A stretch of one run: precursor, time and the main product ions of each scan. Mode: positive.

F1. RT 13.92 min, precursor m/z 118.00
58.0644; 100
59.9281; 25
61.9314; 19

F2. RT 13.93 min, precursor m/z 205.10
79.0543; 10
123.0779; 100
190.1124; 11

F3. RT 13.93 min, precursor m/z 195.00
77.0372; 28
91.0518; 20
95.0463; 100
102.9280; 7
121.0246; 77
149.1271; 26
165.0659; 9
167.0674; 77
177.1694; 28

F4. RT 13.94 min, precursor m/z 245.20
95.0840; 100

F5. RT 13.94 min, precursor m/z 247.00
115.0769; 100

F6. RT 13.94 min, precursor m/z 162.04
70.0647; 17
73.0266; 100
116.0789; 28
119.0753; 14

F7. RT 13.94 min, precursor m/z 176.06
176.1379; 100

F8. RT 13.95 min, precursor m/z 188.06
59.9314; 100

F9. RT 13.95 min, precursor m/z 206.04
123.0753; 100
124.0780; 100

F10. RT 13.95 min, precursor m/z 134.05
64.9258; 100

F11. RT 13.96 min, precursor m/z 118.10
56.0473; 4
57.9323; 14
58.0633; 100
59.0720; 28
72.9366; 26

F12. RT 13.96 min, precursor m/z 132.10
62.9266; 100
103.9535; 5
103.9617; 26

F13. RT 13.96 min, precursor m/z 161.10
91.0547; 100
103.0539; 68
105.0649; 46
118.0731; 65

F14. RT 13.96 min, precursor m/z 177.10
77.0426; 48
121.0247; 20
149.0180; 100
149.0252; 89

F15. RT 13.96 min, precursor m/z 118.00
58.0645; 100
59.0722; 20
59.9282; 42
76.9344; 73

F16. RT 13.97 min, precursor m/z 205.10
77.0375; 24
91.0511; 6
123.0790; 100
189.1090; 20

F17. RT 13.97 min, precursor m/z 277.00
86.0936; 25
115.0747; 43
221.1095; 100
235.1782; 21

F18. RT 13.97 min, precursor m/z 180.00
53.9465; 100
121.1086; 50

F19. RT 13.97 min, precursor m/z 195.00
67.0556; 4
77.0403; 54
91.0535; 10
95.0489; 52
121.0260; 41
139.0420; 11
149.0560; 44
167.0699; 100

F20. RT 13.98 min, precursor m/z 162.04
57.9382; 17
58.9404; 16
70.0653; 8
72.0473; 5
73.0271; 100
116.0727; 12
131.0716; 11
132.0795; 7
147.0975; 23

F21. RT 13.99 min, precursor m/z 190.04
146.0951; 100

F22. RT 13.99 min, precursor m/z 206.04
73.0240; 9
124.0846; 100
146.8938; 13

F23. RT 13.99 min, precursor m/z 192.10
110.0677; 100
150.1346; 58

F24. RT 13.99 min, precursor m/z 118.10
57.8899; 9
57.9334; 7
58.0653; 100
59.0730; 25
59.9289; 40
61.9287; 14
71.9365; 8
72.0401; 5
72.9323; 15
72.9388; 13
76.9346; 15

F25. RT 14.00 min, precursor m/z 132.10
55.9359; 5
61.9250; 9
62.9282; 100
63.9262; 4
90.9024; 11
103.9560; 35

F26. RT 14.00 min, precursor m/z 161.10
57.9345; 18
91.0522; 55
105.0686; 16
115.0543; 17
117.0722; 17
118.0394; 17
133.0607; 45
133.0674; 27
146.0793; 48
161.0993; 100

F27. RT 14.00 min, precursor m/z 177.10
59.0518; 26
59.9293; 27
65.0362; 28
67.0533; 19
89.0644; 43
94.8970; 95
116.0603; 25
121.0310; 38
128.0623; 13
131.0862; 92
133.1019; 53
135.9225; 100
135.9349; 13
144.0922; 27
149.0108; 42
149.0235; 71
159.1080; 43

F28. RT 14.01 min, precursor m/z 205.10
79.0552; 10
95.0875; 7
118.0670; 5
119.0828; 6
123.0795; 100
129.0650; 6
144.0948; 4
161.1353; 5
189.1095; 5

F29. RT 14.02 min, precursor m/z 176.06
176.1447; 100

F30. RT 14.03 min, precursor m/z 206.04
73.0276; 26
91.0582; 10
123.0785; 100
124.0893; 33
160.0948; 25

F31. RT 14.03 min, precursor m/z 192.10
73.0270; 56
105.0648; 100

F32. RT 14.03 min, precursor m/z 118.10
55.9332; 8
57.9374; 9
58.0647; 100
59.0740; 20
59.9296; 12
61.9279; 11
71.9282; 9
72.9352; 27
76.9322; 25

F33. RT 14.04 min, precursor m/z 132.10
61.9273; 6
62.9290; 100
90.9043; 9
90.9774; 4
103.9482; 11
103.9566; 26

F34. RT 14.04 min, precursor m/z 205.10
55.0537; 5
67.0541; 4
77.0388; 8
79.0534; 8
121.1124; 5
123.0796; 100
135.1139; 6
143.0840; 5
147.1110; 7
149.0227; 9
175.1090; 5
187.1423; 9

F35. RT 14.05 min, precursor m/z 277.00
55.0527; 21
69.0693; 29
77.0417; 40
79.0587; 100
81.0701; 33
93.0738; 27
107.0848; 48
109.0995; 36
129.8792; 26
133.0993; 20
147.1142; 66
149.1358; 42
161.0912; 14
161.1315; 22
173.0515; 22
203.1431; 16
205.1539; 57
214.0521; 25
214.0676; 17
231.0915; 26
241.1957; 18
247.0510; 18

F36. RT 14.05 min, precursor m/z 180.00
65.0379; 31
73.0282; 100
91.0528; 56
136.0837; 91

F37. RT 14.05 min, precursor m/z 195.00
57.0683; 4
65.0415; 4
77.0383; 30
79.0521; 5
89.0640; 4
93.0312; 11
95.0477; 46
121.0283; 33
123.0784; 5
133.0846; 5
149.0639; 12
163.0746; 17
167.0683; 100

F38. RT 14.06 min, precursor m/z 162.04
58.9427; 25
70.0697; 9
72.0436; 8
73.0277; 100
88.0779; 6
98.9587; 4
116.0701; 57
131.0715; 8
144.0591; 8
144.0641; 13
146.0980; 14
147.1016; 19

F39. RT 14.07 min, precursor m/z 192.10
91.0535; 100
103.0476; 80
108.0870; 27
133.9564; 61

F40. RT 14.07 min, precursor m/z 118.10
56.0504; 9
58.0640; 100
59.0736; 29
59.9290; 27
61.9269; 17
72.9361; 21
76.9333; 21

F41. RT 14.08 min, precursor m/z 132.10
55.9353; 10
62.9284; 100
72.9299; 5
90.9005; 19
90.9387; 8
90.9774; 6
103.9548; 36

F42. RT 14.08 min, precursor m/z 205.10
91.0589; 8
123.0797; 100
157.0987; 5
159.0815; 4
205.1013; 12

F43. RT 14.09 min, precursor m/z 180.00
73.0302; 100
78.0470; 78

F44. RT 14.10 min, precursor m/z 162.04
57.9398; 9
70.0653; 19
72.0482; 5
73.0277; 100
99.9704; 9
116.0699; 67
131.0726; 9
144.0631; 7
146.0880; 25

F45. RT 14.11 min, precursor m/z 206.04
73.0270; 22
123.0774; 47
124.0820; 100

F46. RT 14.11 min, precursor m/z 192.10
64.9215; 100
77.0356; 54
150.0902; 76

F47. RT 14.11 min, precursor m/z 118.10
55.9314; 4
57.9331; 7
58.0646; 100
59.0714; 21
59.9283; 42
61.9232; 7
61.9309; 7
71.9263; 15
76.9319; 25

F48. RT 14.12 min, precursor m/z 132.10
62.9284; 100
63.9246; 6
90.8991; 5
102.9521; 12
103.9522; 21

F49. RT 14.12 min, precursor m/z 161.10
89.0348; 47
91.0533; 24
105.0692; 19
119.0788; 41
133.0643; 100
133.1007; 14
161.1009; 94

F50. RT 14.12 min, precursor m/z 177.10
57.9350; 100
72.9369; 8
77.0399; 25
91.0506; 67
93.0311; 9
94.8997; 73
117.0635; 30
121.0206; 21
135.0686; 11
135.9253; 93
149.0273; 69
177.0977; 25

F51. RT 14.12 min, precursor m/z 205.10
79.0582; 6
93.0746; 11
95.0824; 10
123.0772; 100
149.0256; 7

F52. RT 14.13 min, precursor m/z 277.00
57.0687; 8
86.0949; 12
98.9832; 7
102.0895; 11
112.9877; 11
124.9980; 36
156.9779; 14
170.9973; 13
173.0135; 9
180.9256; 8
181.0251; 25
181.9263; 16
184.0713; 17
185.0073; 7
209.9328; 22
239.9903; 26
240.0987; 100
240.9925; 9
241.0984; 21
256.0255; 39
269.0101; 20
273.9752; 8

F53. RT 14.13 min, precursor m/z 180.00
108.0799; 100
136.0827; 84

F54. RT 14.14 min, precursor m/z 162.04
57.9339; 10
70.0635; 18
73.0275; 100
91.0514; 10
116.0693; 46
146.0916; 20
146.0980; 33

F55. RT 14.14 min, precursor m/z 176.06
128.0558; 100

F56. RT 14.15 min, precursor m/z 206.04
123.0777; 100
124.0826; 14

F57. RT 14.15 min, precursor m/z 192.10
64.9217; 100

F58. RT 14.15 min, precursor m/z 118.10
55.9359; 11
58.0630; 100
59.0756; 31
59.9312; 21
61.9284; 6
72.9369; 12

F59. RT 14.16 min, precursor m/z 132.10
55.9322; 5
62.9276; 100
103.9555; 28

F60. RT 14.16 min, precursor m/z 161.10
91.0596; 24
118.0684; 18
146.0813; 100
161.1006; 63

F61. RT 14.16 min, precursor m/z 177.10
65.0367; 24
77.0401; 13
91.0521; 28
94.8975; 100
98.9832; 88
131.0868; 34
135.9265; 17
149.0210; 90

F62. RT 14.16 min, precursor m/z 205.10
91.0500; 5
91.0568; 5
105.0749; 5
123.0809; 100
149.0201; 4

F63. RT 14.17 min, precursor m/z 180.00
180.1047; 100

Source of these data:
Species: Mus musculus
Acquired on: ABI Sciex 5600 TripleTOF
Study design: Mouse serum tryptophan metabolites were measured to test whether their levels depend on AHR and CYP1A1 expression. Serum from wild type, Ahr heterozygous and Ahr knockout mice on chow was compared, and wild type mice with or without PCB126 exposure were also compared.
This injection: material: serum; genotype: wild type; treatment: PCB126; chromatography: Reversed phase; ACQUITY UPLC BEH C18 (100 x 2.1mm,1.7um)
Study: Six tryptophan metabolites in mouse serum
